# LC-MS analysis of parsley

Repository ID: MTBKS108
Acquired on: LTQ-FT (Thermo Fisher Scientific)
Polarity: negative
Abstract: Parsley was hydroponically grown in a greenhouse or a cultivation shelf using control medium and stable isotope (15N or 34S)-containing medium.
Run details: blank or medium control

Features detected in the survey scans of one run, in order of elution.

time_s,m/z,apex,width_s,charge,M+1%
4066,551.1429,8.5e2,25,-,-
4069,450.5070,1.2e3,45,-,-
4069,373.2413,9.4e2,65,-,-
4072,614.1825,2.6e3,45,-,-
4072,518.0935,1.5e3,51,-,-
4074,345.4812,1.1e3,54,-,-
4074,368.5124,9.9e2,54,-,-
4077,690.9428,2.3e3,20,-,-
4077,423.2235,8.2e2,31,-,-
4077,750.9933,7.8e2,48,-,-
4080,219.8451,1.6e3,28,-,-
4080,502.5052,1.3e3,34,-,-
4080,368.5055,1.2e3,28,-,-
4080,521.2195,8.9e2,45,-,-
4080,325.1528,8.5e2,65,-,-
4083,317.2152,1.1e3,34,-,-
4083,221.8420,8.9e2,28,-,-
4086,614.1533,2.5e3,23,-,-
4086,690.9193,2.4e3,17,-,-
4086,552.7427,2.2e3,31,-,-
4086,789.6221,1.5e3,31,-,-
4089,391.2884,1.9e3,127,-,-
4089,491.1330,1.6e3,141,-,-
4089,520.0880,1.1e3,91,-,-
4089,357.2463,1.0e3,71,-,-
4091,594.9620,9.3e2,25,-,-
4091,425.1972,7.5e2,14,-,-
4094,552.7538,2.2e3,31,-,-
4094,789.6446,1.8e3,42,-,-
4094,502.4989,1.0e3,14,-,-
4094,345.4734,9.1e2,14,-,-
4094,564.2789,8.4e2,119,-,-
4097,504.1087,9.6e2,31,-,-
4097,449.3822,8.8e2,82,-,-
4097,368.5031,8.2e2,57,-,-
4100,544.9663,8.0e2,28,-,-
4103,450.2253,8.7e2,136,-,-
4105,389.2361,1.2e3,108,-,-
4105,389.2726,1.1e3,76,-,-
4105,921.2674,1.1e3,20,-,-
4105,325.1590,9.1e2,62,-,-
4105,844.0934,7.9e2,68,-,-
4108,315.1814,8.1e2,17,-,-
4108,521.0934,7.2e2,28,-,-
4111,690.9542,2.4e3,39,-,-
4111,789.6513,1.8e3,25,-,-
4111,357.2463,9.8e2,37,-,-
4111,368.5119,8.8e2,20,-,-
4114,502.5141,1.2e3,37,-,-
4114,745.5482,9.9e2,170,-,-
4114,403.2155,7.1e2,178,-,-
4117,451.0718,8.6e2,133,-,-
4120,467.2317,1.2e3,17,-,-
4120,1107.3817,1.0e3,28,-,-
4120,407.2467,7.6e2,28,-,-
4122,518.0915,1.4e3,34,-,-
4122,551.1424,9.0e2,54,-,-
4125,690.9281,2.1e3,20,-,-
4125,789.6336,1.6e3,17,-,-
4125,221.8423,1.0e3,40,-,-
4125,448.2625,9.1e2,666,-,-
4128,552.7306,2.2e3,20,-,-
4128,436.2450,8.4e2,116,-,-
4131,552.7581,1.8e3,31,-,-
4131,502.5070,1.1e3,20,-,-
4137,280.9828,1.1e3,118,-,-
4137,551.1447,9.9e2,60,-,-
4139,517.1485,8.4e2,40,-,-
4142,690.9729,2.3e3,11,-,-
4142,614.2008,2.2e3,14,-,-
4142,552.7811,1.9e3,28,-,-
4142,1105.5314,1.6e3,40,-,-
4142,789.6789,1.5e3,20,-,-
4142,921.2838,1.1e3,20,-,-
4142,1107.3669,8.9e2,23,-,-
4145,552.7727,2.3e3,43,-,-
4145,368.5158,1.1e3,60,-,-
4145,425.2126,9.9e2,37,-,-
4145,325.1605,9.4e2,51,-,-
4145,345.4853,9.4e2,48,-,-
4145,221.8426,8.0e2,99,-,-
4145,439.2730,7.3e2,71,-,-
4148,1381.8905,1.8e3,23,-,-
4148,789.6676,1.8e3,28,-,-
4148,491.1331,1.3e3,40,-,-
4148,345.4832,1.1e3,26,-,-
4151,1105.5109,1.8e3,23,-,-
4151,502.5169,1.6e3,37,-,-
4151,368.5088,8.9e2,23,-,-
4154,502.5220,1.3e3,43,-,-
4154,423.2779,8.1e2,40,-,-
4154,520.9687,7.7e2,144,-,-
4156,552.7680,2.3e3,34,-,-
4156,345.4784,1.0e3,110,-,-
4156,394.8350,7.6e2,57,-,-
4159,690.9614,2.5e3,54,-,-
4159,518.0926,1.5e3,40,-,-
4159,449.2211,8.8e2,152,-,-
4159,963.5444,7.6e2,91,-,-
4162,407.2832,2.0e3,258,-,-
4162,491.1330,1.2e3,17,-,-
4162,417.2311,1.0e3,14,-,-
4162,353.2151,9.4e2,34,-,-
4162,359.2622,9.1e2,62,-,-
4162,504.1088,8.4e2,71,-,-
4165,389.2725,1.5e3,82,-,-
4168,317.2155,1.2e3,28,-,-
4168,407.2470,8.0e2,28,-,-
4171,411.2335,7.2e2,85,-,-
4173,303.1995,1.6e3,105,-,-
4173,502.4974,1.2e3,65,-,-
4173,540.9747,8.9e2,43,-,-
4176,368.5077,9.2e2,17,-,-
4179,482.4272,1.1e3,45,-,-
4179,325.1542,8.2e2,31,-,-
4179,345.4736,8.1e2,34,-,-
4182,750.9943,8.9e2,71,-,-
4185,560.1691,8.0e2,93,-,-
4188,311.1685,1.8e3,71,-,-
4188,921.2611,9.5e2,23,-,-
4193,391.2884,1.8e3,23,-,-
4193,219.8455,1.2e3,62,-,-
4196,425.1912,8.9e2,76,-,-
4196,494.9691,7.1e2,37,-,-
4199,518.0925,1.5e3,45,-,-
4202,614.1429,2.4e3,22,-,-
4202,690.9121,2.2e3,17,-,-
4202,1105.4443,1.5e3,17,-,-
4204,422.2657,9.2e2,56,-,-
4207,491.1331,1.7e3,81,-,-
4207,450.7894,8.6e2,410,-,-
4210,620.1803,7.5e2,31,-,-
4213,921.2298,1.3e3,56,-,-
4213,357.2465,1.2e3,87,-,-
4216,789.6319,1.8e3,79,-,-
4216,482.1038,1.5e3,522,-,-
4216,368.5025,1.2e3,42,-,-
4219,552.7459,2.4e3,93,-,-
4219,389.2363,1.4e3,84,-,-
4219,520.0851,1.3e3,20,-,-
4219,325.1496,9.1e2,45,-,-
4219,345.4714,9.1e2,34,-,-
4221,417.2312,1.8e3,59,-,-
4221,406.2708,1.1e3,42,-,-
4221,408.2863,8.7e2,95,-,-
4221,519.1453,7.4e2,39,-,-
4224,517.5968,8.7e2,449,-,-
4227,960.9722,9.9e2,257,-,-
4227,394.8229,8.9e2,76,-,-
4227,517.9696,8.3e2,28,-,-
4227,957.1378,7.6e2,110,-,-
4230,552.7337,2.3e3,19,-,-
4230,520.2152,2.1e3,42,-,-
4230,520.0876,1.4e3,19,-,-
4230,368.4905,1.3e3,22,-,-
4230,345.4601,1.3e3,25,-,-
4230,325.1391,1.1e3,25,-,-
4230,551.1451,9.0e2,50,-,-
4230,394.8100,7.1e2,28,-,-
4232,391.2883,1.7e3,48,-,-
4232,1105.4738,1.7e3,87,-,-
4232,502.5050,1.3e3,39,-,-
4232,425.1968,7.8e2,42,-,-
4232,522.2269,7.2e2,42,-,-
4238,690.9043,2.3e3,11,-,-
4238,614.1397,2.1e3,8,-,-
4238,292.9828,1.3e3,28,-,-
4238,376.9850,9.1e2,22,-,-
4241,347.2258,2.3e3,31,-,-
4241,417.2312,1.7e3,139,-,-
4241,419.2469,1.2e3,76,-,-
4241,373.2412,9.5e2,56,-,-
4244,345.4667,1.3e3,39,-,-
4244,368.4990,1.2e3,101,-,-
4244,482.4267,1.1e3,73,-,-
4244,394.8181,8.8e2,59,-,-
4244,454.1528,7.5e2,42,-,-
4244,451.0715,7.5e2,81,-,-
4246,502.4963,1.3e3,42,-,-
4252,614.1383,2.4e3,11,-,-
4252,690.9033,2.3e3,11,-,-
4252,921.1955,1.1e3,42,-,-
4252,422.2657,1.1e3,129,-,-
4252,522.1007,7.9e2,79,-,-
4252,221.8422,7.4e2,14,-,-
4252,437.2572,7.2e2,25,-,-
4255,375.2933,7.7e2,107,-,-
4255,594.9626,7.6e2,45,-,-
4258,317.2151,1.5e3,45,-,-
4258,544.9657,7.5e2,23,-,-
4261,407.2832,2.4e3,67,-,-
4263,502.5161,1.3e3,14,-,-
4266,552.7727,2.0e3,17,-,-
4266,280.9828,9.3e2,106,-,-
4266,301.1208,8.9e2,45,-,-
4266,425.2137,7.7e2,45,-,-
4269,493.1301,1.8e3,228,-,-
4269,1381.8552,1.7e3,28,-,-
4269,221.8422,9.4e2,59,-,-
4269,844.0936,8.4e2,54,-,-
